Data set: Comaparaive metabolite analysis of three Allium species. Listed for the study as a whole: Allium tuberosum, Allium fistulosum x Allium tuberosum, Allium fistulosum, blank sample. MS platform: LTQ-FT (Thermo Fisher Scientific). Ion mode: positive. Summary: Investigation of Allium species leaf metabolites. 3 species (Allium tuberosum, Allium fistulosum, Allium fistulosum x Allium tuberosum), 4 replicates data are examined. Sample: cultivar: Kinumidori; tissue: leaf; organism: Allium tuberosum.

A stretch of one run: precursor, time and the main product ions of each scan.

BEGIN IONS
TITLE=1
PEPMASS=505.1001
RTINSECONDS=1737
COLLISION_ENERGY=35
251.093 1
265.106 3
283.016 6
413.253 2
419.345 2
461.127 10
473.014 100
487.068 38
488.993 58
END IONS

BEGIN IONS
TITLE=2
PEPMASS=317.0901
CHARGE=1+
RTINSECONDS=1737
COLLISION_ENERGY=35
151.172 13
191.244 11
253.237 32
257.194 11
260.262 18
261.145 21
262.218 11
270.059 12
271.113 68
274.187 17
279.074 16
285.251 20
298.260 41
299.233 100
300.911 25
303.080 17
307.974 23
310.902 14
END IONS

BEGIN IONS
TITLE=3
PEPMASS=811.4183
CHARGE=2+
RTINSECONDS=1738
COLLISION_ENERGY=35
666.121 22
679.838 49
680.567 46
722.635 22
727.682 8
736.353 100
737.083 96
787.957 23
788.615 13
793.599 15
801.687 9
994.476 8
1065.485 11
1066.538 7
1164.538 26
1165.630 17
1221.503 12
1222.614 7
END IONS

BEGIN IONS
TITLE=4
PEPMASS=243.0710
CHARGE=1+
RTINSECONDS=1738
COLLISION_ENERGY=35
77.016 6
129.098 5
159.141 8
165.182 9
169.122 7
172.983 10
185.057 3
197.154 5
199.027 10
202.079 56
213.163 3
215.050 5
216.194 3
221.751 6
225.095 100
226.123 6
234.877 14
235.847 4
END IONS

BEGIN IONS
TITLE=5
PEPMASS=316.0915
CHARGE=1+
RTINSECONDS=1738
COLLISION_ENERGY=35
177.048 17
213.195 22
240.280 29
261.183 75
270.210 25
272.235 35
273.152 49
275.035 45
279.015 24
283.081 32
284.988 31
288.225 32
292.950 27
297.256 79
298.067 100
299.056 18
301.823 17
307.670 31
END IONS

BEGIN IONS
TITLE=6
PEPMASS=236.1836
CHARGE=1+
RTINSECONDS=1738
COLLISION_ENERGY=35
86.084 100
87.072 55
151.137 1
166.062 14
221.171 1
END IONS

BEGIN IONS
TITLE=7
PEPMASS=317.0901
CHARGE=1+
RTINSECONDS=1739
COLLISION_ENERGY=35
205.153 9
223.096 9
228.890 11
241.812 11
260.959 23
262.000 14
267.177 11
269.885 10
271.148 64
272.954 26
274.062 25
275.339 11
276.148 9
285.104 20
289.362 10
299.222 100
305.329 12
307.874 22
END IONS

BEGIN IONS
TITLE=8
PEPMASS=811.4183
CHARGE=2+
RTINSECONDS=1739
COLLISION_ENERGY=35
666.053 14
680.090 49
681.046 10
722.636 13
728.108 4
736.601 100
737.494 20
787.798 9
788.574 10
793.141 6
794.062 3
801.777 6
1065.491 6
1066.563 4
1164.624 17
1165.610 10
1221.598 6
1222.550 4
END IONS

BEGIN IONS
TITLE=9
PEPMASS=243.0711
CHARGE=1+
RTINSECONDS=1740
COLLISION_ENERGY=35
106.982 3
121.103 5
143.087 5
147.115 5
149.054 3
169.108 3
172.109 3
175.133 4
197.201 8
199.092 10
202.011 83
207.227 4
213.238 6
215.122 8
219.851 4
221.983 14
225.203 100
234.859 26
END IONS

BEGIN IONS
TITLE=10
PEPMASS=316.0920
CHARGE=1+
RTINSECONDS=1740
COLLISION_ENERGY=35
165.209 12
217.111 11
222.987 13
227.144 11
230.252 18
237.126 15
254.090 12
261.003 62
270.099 47
272.119 18
273.029 61
274.860 74
287.912 32
297.234 100
298.110 48
300.936 15
306.857 18
308.149 12
END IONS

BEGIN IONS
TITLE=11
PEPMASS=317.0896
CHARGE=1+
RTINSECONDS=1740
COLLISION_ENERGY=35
242.220 10
253.138 12
257.038 10
259.784 8
260.893 49
267.210 10
271.238 57
272.901 21
274.250 16
281.064 16
288.230 14
289.191 12
292.024 9
294.974 12
298.227 45
299.178 100
300.853 15
308.172 12
END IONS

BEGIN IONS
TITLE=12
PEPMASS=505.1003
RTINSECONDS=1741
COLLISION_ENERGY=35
265.132 2
283.098 5
413.008 2
419.169 1
461.230 5
473.057 100
487.061 37
488.993 61
END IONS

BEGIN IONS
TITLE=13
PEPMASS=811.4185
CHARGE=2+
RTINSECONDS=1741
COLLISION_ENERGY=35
665.817 7
666.511 10
680.099 44
681.026 11
722.362 7
723.237 7
727.689 5
736.574 100
737.500 19
788.159 17
789.090 5
793.191 6
801.707 7
1065.452 8
1164.531 15
1165.542 10
1221.577 6
1222.578 5
END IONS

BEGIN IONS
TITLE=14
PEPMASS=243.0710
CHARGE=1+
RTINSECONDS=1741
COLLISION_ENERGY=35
77.075 5
109.146 4
129.114 3
145.149 4
161.095 3
164.910 3
173.173 6
183.171 7
197.145 13
199.083 9
201.927 52
207.020 7
208.070 4
208.793 4
211.208 4
222.027 19
225.182 100
235.015 20
END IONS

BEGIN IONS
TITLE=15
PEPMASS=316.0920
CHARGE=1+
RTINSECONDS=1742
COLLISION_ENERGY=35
201.183 16
205.183 16
215.147 21
227.225 17
234.745 17
237.175 21
240.923 23
256.283 29
257.846 14
260.884 77
269.290 19
273.068 29
274.140 16
275.059 41
280.288 29
288.162 21
297.051 100
298.280 88
END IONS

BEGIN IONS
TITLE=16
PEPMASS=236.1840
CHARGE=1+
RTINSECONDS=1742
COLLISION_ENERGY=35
86.109 100
87.136 52
151.017 1
166.096 9
END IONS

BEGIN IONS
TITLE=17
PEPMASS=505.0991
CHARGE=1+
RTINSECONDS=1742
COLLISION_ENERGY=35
265.102 2
283.053 4
413.111 2
461.080 4
473.137 100
487.019 39
488.995 61
END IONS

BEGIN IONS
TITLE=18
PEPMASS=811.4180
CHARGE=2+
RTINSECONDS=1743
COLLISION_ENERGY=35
666.098 12
680.081 47
681.013 9
722.703 13
727.720 5
736.602 100
737.500 20
788.117 17
788.972 5
793.248 6
794.154 4
801.734 6
1065.544 6
1066.620 4
1164.552 15
1165.517 10
1221.611 5
1222.621 5
END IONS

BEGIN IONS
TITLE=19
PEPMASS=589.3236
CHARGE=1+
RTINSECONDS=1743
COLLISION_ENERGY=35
305.372 12
323.087 19
455.033 16
491.339 17
497.382 21
499.103 16
503.210 25
508.984 15
517.374 12
543.150 24
544.372 16
545.150 61
552.995 29
560.007 17
571.109 100
573.143 28
574.018 22
575.029 58
END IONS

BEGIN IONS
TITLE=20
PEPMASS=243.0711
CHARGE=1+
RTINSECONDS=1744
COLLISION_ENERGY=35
133.021 3
143.120 3
159.175 7
187.102 4
195.074 3
197.038 7
199.110 12
201.857 62
207.183 3
211.008 9
219.832 4
221.976 14
222.758 7
225.148 100
226.156 7
228.107 6
234.125 12
235.170 21
END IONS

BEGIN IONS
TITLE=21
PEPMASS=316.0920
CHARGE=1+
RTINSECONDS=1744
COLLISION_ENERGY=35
135.147 17
189.965 11
214.166 10
217.237 12
237.129 18
239.284 11
248.106 15
250.107 11
255.273 17
260.915 50
272.085 26
274.878 43
279.053 12
286.127 26
287.975 23
297.238 70
298.221 100
308.954 11
END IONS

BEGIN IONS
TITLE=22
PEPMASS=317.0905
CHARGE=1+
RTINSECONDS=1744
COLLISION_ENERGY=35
151.051 14
207.070 12
242.981 10
247.207 32
255.150 10
260.814 60
271.028 76
273.195 45
274.261 21
275.079 15
276.070 14
281.288 11
289.249 19
290.063 19
295.967 12
298.238 61
299.190 100
309.001 13
END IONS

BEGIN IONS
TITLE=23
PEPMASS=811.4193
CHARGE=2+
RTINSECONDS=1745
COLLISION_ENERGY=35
666.037 10
680.068 49
680.999 10
722.684 11
727.768 6
736.576 100
737.528 18
788.162 15
788.942 5
793.190 8
794.006 5
801.831 5
1065.486 9
1066.558 4
1164.489 15
1165.496 9
1221.629 5
1222.628 5
END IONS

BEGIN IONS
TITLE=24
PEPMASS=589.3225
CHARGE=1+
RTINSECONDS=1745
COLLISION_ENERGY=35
304.970 14
323.115 17
341.116 14
441.285 13
497.254 20
499.004 17
503.076 26
535.258 14
542.965 54
543.967 18
545.262 80
553.042 17
571.131 100
571.900 18
573.107 31
575.073 64
576.058 16
576.853 29
END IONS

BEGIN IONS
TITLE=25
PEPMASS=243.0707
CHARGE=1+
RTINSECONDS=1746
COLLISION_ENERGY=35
92.935 3
143.188 3
158.126 2
173.030 3
187.179 3
197.024 11
199.053 13
202.070 63
211.160 5
215.223 4
220.052 5
222.060 19
223.134 2
225.199 100
226.036 3
229.292 3
233.809 3
235.134 11
END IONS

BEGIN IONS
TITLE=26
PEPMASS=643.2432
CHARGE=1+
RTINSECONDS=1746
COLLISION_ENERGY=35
377.221 100
379.208 8
395.271 22
437.194 21
449.157 8
463.052 9
466.986 3
479.270 2
481.016 24
505.176 2
523.095 7
535.110 4
539.077 4
553.078 4
557.178 23
583.141 14
599.119 36
625.327 4
END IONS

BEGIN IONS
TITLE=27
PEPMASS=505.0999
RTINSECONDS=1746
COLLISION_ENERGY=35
250.959 2
265.188 2
283.067 6
413.246 1
461.325 4
473.093 100
487.068 40
488.936 56
END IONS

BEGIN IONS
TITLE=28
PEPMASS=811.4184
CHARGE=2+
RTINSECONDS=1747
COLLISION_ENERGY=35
666.112 13
666.942 3
679.807 27
680.498 28
722.686 11
727.953 6
736.600 100
737.558 16
788.006 12
788.899 8
793.272 6
801.814 6
1065.438 6
1066.519 3
1164.536 16
1165.534 9
1221.591 6
1222.571 4
END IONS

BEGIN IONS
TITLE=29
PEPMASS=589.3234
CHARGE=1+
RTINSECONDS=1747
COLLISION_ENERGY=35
305.181 19
308.272 19
341.243 22
352.914 16
497.239 24
499.008 23
500.007 28
503.237 31
543.054 32
544.239 24
545.264 100
552.850 21
570.594 38
571.376 42
572.430 16
573.141 37
574.522 36
575.163 68
END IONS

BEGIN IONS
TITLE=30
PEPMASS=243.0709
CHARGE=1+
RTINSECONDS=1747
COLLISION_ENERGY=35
77.093 4
145.150 3
149.156 3
173.222 3
196.839 11
200.035 4
201.966 73
207.265 4
210.926 4
215.036 4
219.906 5
220.929 4
221.923 23
225.173 100
229.038 3
230.821 6
234.009 11
235.193 11
END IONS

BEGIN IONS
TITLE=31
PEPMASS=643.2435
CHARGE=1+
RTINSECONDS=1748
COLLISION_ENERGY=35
377.219 100
379.240 10
395.213 29
437.023 25
449.198 10
463.176 14
466.710 2
467.369 2
481.115 27
496.934 2
522.984 7
535.201 5
539.007 3
553.051 6
557.118 28
583.046 14
599.128 39
625.178 6
END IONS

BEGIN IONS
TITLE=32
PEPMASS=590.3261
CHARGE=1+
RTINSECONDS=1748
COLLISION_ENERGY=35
350.156 9
352.994 14
369.066 11
431.170 7
443.081 32
450.216 6
529.069 8
531.201 22
543.934 9
545.331 10
546.072 16
559.110 6
571.950 41
572.785 8
574.216 9
575.105 100
576.125 13
580.800 6
END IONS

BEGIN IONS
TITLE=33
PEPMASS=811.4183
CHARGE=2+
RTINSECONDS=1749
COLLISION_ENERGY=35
666.087 13
680.101 48
681.019 11
722.701 12
723.625 5
727.959 5
736.636 100
737.567 15
788.130 18
793.762 6
801.787 7
994.451 4
1065.544 8
1066.580 4
1164.562 18
1165.542 11
1221.582 7
1222.642 6
END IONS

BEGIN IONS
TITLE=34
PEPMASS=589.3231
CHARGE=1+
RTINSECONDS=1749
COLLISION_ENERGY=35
305.234 32
323.322 25
441.105 21
485.054 19
498.950 18
503.003 83
527.210 25
529.204 17
542.790 33
544.277 23
545.161 80
553.319 32
557.360 23
558.236 19
571.230 100
573.098 18
574.023 32
575.067 78
END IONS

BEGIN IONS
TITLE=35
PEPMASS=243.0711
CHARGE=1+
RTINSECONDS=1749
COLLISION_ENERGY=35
77.023 9
148.908 4
183.129 10
197.145 11
199.123 6
201.883 51
205.070 3
211.111 3
212.004 3
212.778 4
215.182 6
219.929 8
222.171 7
225.181 100
227.239 4
230.921 3
234.071 12
235.014 17
END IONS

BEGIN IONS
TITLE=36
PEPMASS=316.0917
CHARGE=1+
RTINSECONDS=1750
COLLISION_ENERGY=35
177.225 25
177.996 17
179.185 28
193.980 15
253.143 20
256.058 19
260.245 23
261.212 97
270.112 33
273.260 79
275.070 85
279.059 18
287.993 67
292.757 22
297.328 100
298.301 66
304.806 29
307.227 15
END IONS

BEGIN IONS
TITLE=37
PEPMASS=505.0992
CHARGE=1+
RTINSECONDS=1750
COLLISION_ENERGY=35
251.055 1
265.127 3
283.043 6
372.159 1
413.151 2
461.174 5
472.990 100
487.083 39
488.992 60
END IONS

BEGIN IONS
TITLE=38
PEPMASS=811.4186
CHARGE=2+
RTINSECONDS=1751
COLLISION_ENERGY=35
666.064 11
679.818 21
680.507 24
722.596 10
723.417 3
736.615 100
737.555 15
788.120 20
788.995 4
793.132 5
794.065 6
801.685 6
1065.618 6
1066.710 4
1164.558 13
1165.529 9
1221.580 7
1222.609 5
END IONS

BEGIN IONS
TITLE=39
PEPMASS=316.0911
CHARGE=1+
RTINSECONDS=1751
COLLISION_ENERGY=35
132.995 18
175.228 13
176.980 23
218.189 11
230.075 23
232.169 32
237.126 19
255.233 13
257.831 26
261.086 75
265.019 13
273.150 45
275.165 18
279.054 14
288.160 38
294.177 15
297.310 71
298.286 100
END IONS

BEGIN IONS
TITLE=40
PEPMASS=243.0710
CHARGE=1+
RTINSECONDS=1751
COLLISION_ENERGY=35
77.048 10
109.079 6
140.057 3
148.899 4
152.976 4
161.133 6
173.143 6
183.971 4
187.127 6
194.890 4
196.971 4
198.947 13
202.003 43
211.128 6
215.240 9
222.194 33
225.186 100
227.153 3
END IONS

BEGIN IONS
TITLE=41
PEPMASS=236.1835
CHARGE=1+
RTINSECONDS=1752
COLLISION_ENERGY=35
86.117 100
166.147 12
END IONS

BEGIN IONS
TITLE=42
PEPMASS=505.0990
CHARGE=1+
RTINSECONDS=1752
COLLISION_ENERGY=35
251.030 1
265.021 2
283.020 7
371.784 3
413.085 3
419.292 1
461.275 5
473.138 100
487.039 40
488.936 60
END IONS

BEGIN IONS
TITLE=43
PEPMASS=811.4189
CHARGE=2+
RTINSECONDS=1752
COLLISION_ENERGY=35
666.099 22
680.103 72
681.052 16
722.762 19
727.574 6
728.516 7
736.318 80
737.049 100
738.054 6
788.169 22
788.990 11
793.170 10
801.752 8
1065.541 11
1164.567 26
1165.607 14
1166.677 7
1221.530 8
END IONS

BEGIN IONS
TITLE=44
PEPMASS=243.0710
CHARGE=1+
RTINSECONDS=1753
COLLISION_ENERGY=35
133.038 3
155.118 3
165.184 3
173.126 8
186.948 9
197.120 12
199.000 12
201.183 12
202.073 61
207.117 4
215.196 10
221.195 6
222.022 8
225.189 100
226.197 5
227.290 8
234.175 6
235.149 27
END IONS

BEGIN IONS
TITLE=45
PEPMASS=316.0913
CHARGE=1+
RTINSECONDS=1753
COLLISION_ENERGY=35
150.989 20
161.147 16
177.084 15
185.188 16
217.273 14
242.136 17
251.243 13
261.085 63
270.165 31
273.299 100
274.250 22
274.985 70
280.052 42
287.937 21
295.221 31
297.370 39
298.301 86
307.184 33
END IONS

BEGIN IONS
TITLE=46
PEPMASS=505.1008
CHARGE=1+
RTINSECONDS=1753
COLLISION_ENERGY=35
251.130 1
265.041 3
282.972 6
372.080 3
413.126 4
460.481 1
461.238 5
473.094 100
487.170 40
488.962 58
489.829 1
END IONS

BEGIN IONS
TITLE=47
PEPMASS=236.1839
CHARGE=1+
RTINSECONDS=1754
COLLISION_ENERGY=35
86.099 100
87.103 58
151.019 1
166.103 9
END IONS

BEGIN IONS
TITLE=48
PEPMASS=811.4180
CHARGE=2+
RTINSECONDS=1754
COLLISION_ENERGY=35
308.181 4
666.107 9
680.091 52
681.092 9
722.714 12
727.657 6
736.620 100
737.664 19
788.161 20
793.054 6
794.073 6
801.761 5
994.456 5
1065.476 7
1066.538 5
1164.578 14
1165.611 9
1221.547 6
END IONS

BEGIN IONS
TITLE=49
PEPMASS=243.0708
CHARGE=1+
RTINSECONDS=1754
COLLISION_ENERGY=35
121.030 3
129.073 3
134.987 2
143.102 5
144.105 3
160.926 3
173.156 3
186.964 7
189.186 3
197.099 7
199.007 12
202.113 49
207.218 4
221.043 5
225.088 100
225.999 4
230.939 2
233.770 5
END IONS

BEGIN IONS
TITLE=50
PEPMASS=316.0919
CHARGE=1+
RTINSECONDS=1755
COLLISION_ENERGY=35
132.981 21
162.043 19
177.190 24
213.958 45
244.093 25
255.096 27
258.245 19
260.975 78
270.191 19
272.113 22
273.255 80
275.255 23
287.253 35
288.285 88
289.801 19
297.176 76
298.220 100
301.005 27
END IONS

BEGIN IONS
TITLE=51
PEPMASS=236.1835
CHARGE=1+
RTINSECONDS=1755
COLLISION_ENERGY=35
87.967 1
121.958 3
150.951 7
166.163 100
179.203 1
180.113 5
190.126 2
194.940 6
203.977 1
207.090 1
218.109 8
220.950 8
END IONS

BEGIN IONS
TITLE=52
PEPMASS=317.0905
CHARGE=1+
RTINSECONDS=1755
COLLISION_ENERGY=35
178.854 5
217.049 6
241.868 5
243.153 7
245.128 5
255.187 8
261.058 20
262.131 9
270.066 6
271.194 24
274.103 11
281.021 8
288.140 5
288.936 11
298.129 22
299.151 100
307.858 15
308.688 8
END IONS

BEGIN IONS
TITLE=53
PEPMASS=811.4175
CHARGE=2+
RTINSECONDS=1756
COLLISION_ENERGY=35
666.138 14
679.812 26
680.538 31
722.637 11
728.324 6
736.613 100
737.533 16
787.821 9
788.553 13
793.169 6
794.089 6
801.812 6
994.511 4
1065.499 7
1066.457 5
1164.551 16
1165.559 11
1221.562 7
END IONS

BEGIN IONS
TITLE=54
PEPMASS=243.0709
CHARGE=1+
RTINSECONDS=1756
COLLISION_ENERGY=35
77.072 6
147.034 2
158.993 3
167.980 2
169.048 3
183.131 3
185.037 2
187.106 4
197.124 10
199.050 15
200.209 4
201.991 42
207.036 3
211.073 3
225.159 100
230.752 3
234.203 7
235.269 20
END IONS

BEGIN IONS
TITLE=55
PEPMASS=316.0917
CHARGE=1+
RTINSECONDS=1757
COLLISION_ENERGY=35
186.058 26
200.145 23
228.248 19
256.082 19
261.099 99
269.270 26
270.307 60
273.091 59
274.131 52
275.210 24
280.292 22
285.878 20
287.001 35
288.181 39
297.336 74
298.325 100
299.278 32
306.757 21
END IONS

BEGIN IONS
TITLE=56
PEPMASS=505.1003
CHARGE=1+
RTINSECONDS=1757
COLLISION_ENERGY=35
264.916 2
282.955 6
372.101 1
413.028 1
419.263 2
461.241 5
473.073 100
487.033 34
488.975 57
END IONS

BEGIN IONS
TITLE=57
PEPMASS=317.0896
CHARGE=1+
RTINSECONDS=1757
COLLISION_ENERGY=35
189.154 4
231.001 6
241.942 7
243.112 8
253.045 2
255.940 3
261.060 16
262.202 3
273.003 9
274.082 4
275.205 7
276.140 4
279.016 4
285.284 4
298.263 24
299.202 100
300.996 3
307.674 5
END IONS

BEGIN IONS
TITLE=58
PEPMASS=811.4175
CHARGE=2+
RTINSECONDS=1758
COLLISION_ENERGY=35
666.095 11
680.121 49
681.153 9
722.669 11
727.703 5
736.559 100
737.506 21
788.146 21
789.150 5
793.276 8
794.123 4
801.662 6
1065.535 7
1066.504 5
1164.569 16
1165.592 10
1221.537 7
1222.579 4
END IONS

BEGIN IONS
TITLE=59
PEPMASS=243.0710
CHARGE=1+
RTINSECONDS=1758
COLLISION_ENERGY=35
131.165 3
147.159 3
155.023 4
169.100 6
196.242 2
196.996 7
198.959 27
202.048 36
205.048 5
207.173 5
214.244 4
215.063 10
215.797 2
220.050 3
225.194 100
227.215 3
229.181 3
235.272 16
END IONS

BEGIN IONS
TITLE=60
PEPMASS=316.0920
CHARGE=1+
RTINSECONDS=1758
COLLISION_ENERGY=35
140.118 10
199.225 13
208.019 12
214.228 12
230.013 10
253.975 10
260.974 47
269.337 16
272.173 18
273.151 25
274.918 22
278.795 26
281.043 11
288.099 10
295.304 34
297.332 61
298.128 100
299.028 10
END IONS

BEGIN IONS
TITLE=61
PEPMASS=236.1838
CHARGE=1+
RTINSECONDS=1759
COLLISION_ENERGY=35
86.100 100
87.134 54
151.124 2
166.143 13
END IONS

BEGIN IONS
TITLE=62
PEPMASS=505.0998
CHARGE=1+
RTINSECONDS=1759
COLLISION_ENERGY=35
251.131 1
265.092 2
267.155 1
283.005 7
413.079 3
461.112 6
473.043 100
486.475 4
487.211 36
489.005 56
END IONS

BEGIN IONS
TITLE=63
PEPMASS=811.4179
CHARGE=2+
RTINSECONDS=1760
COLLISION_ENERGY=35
666.048 11
680.107 47
681.043 8
722.604 14
727.746 5
736.600 100
737.518 22
788.075 16
788.973 4
793.167 7
801.704 6
994.471 5
1065.436 8
1066.556 5
1164.530 14
1165.533 11
1221.564 7
1222.522 5
END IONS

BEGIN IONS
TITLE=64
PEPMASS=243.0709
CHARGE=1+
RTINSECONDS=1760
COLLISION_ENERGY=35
77.048 5
137.021 2
169.187 2
171.055 2
171.901 2
173.192 3
185.056 7
197.211 6
199.029 29
202.095 48
207.003 5
211.066 6
215.102 14
222.000 9
225.189 100
227.090 4
234.049 6
235.205 18
END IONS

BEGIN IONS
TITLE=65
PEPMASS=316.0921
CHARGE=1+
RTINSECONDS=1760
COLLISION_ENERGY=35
225.872 36
227.258 13
229.143 18
253.970 15
256.153 16
260.085 23
261.073 52
271.337 17
272.186 16
283.151 26
286.248 29
297.327 55
298.257 100
299.975 41
301.016 27
302.082 36
306.284 26
308.138 29
END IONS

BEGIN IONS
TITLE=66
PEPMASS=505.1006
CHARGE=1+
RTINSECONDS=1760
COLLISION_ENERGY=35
251.144 1
265.009 2
267.044 1
283.087 6
413.147 3
461.214 3
473.101 100
486.982 34
488.937 54
END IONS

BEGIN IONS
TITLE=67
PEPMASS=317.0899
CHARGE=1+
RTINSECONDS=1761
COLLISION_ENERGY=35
133.041 5
231.034 5
241.964 8
253.041 17
269.124 6
269.968 4
271.213 27
273.115 18
275.091 18
275.929 6
284.135 8
289.088 15
296.352 6
298.300 30
299.176 100
301.182 16
302.365 9
307.680 9
END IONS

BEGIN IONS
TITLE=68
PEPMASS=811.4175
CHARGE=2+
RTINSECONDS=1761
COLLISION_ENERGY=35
666.071 20
680.092 77
680.996 13
722.686 21
727.759 6
736.385 98
737.035 100
788.184 28
789.152 8
793.313 13
801.756 8
994.493 7
1065.498 11
1164.560 31
1165.565 14
1166.562 6
1221.543 11
1222.638 9
END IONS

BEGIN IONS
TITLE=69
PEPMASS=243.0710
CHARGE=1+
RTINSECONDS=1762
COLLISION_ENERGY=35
76.916 9
128.989 4
147.029 4
159.096 8
181.144 5
197.163 10
198.997 65
201.885 67
207.028 6
214.159 4
215.208 14
219.774 5
221.084 8
222.073 5
225.173 100
226.078 3
235.035 31
235.774 8
END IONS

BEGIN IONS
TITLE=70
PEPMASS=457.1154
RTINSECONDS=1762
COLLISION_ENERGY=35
175.053 10
216.979 8
218.912 4
231.014 8
243.015 16
260.953 58
276.811 5
290.783 6
302.933 5
320.813 100
366.927 14
371.088 11
396.955 35
411.000 4
412.444 13
413.111 53
439.189 8
441.149 6
END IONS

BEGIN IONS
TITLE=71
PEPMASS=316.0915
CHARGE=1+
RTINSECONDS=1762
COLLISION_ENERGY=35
212.239 22
228.233 43
248.177 31
257.236 25
260.073 40
261.084 97
270.186 30
272.161 46
273.141 96
274.863 77
276.055 35
280.255 39
287.125 23
288.147 39
289.318 24
297.166 100
297.999 74
307.060 25
END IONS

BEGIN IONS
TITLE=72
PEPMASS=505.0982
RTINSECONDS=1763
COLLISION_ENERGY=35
250.919 1
265.094 1
283.076 4
413.189 1
461.050 7
473.081 100
487.053 35
488.966 64
END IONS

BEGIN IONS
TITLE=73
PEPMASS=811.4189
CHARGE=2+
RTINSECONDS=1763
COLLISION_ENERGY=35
666.103 23
679.841 46
680.561 42
722.635 21
728.183 5
736.301 89
737.046 100
788.152 32
792.775 5
793.596 14
801.758 8
994.400 7
1065.498 13
1066.515 7
1164.536 31
1165.551 19
1221.620 10
1222.629 8
END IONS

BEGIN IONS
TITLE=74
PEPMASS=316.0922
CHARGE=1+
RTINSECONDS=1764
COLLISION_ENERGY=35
133.176 13
193.148 13
204.118 13
245.060 16
255.289 50
260.928 17
265.011 13
273.273 33
275.255 13
279.847 25
286.746 17
288.306 26
297.254 100
298.191 62
300.077 35
301.120 20
306.002 13
308.281 22
END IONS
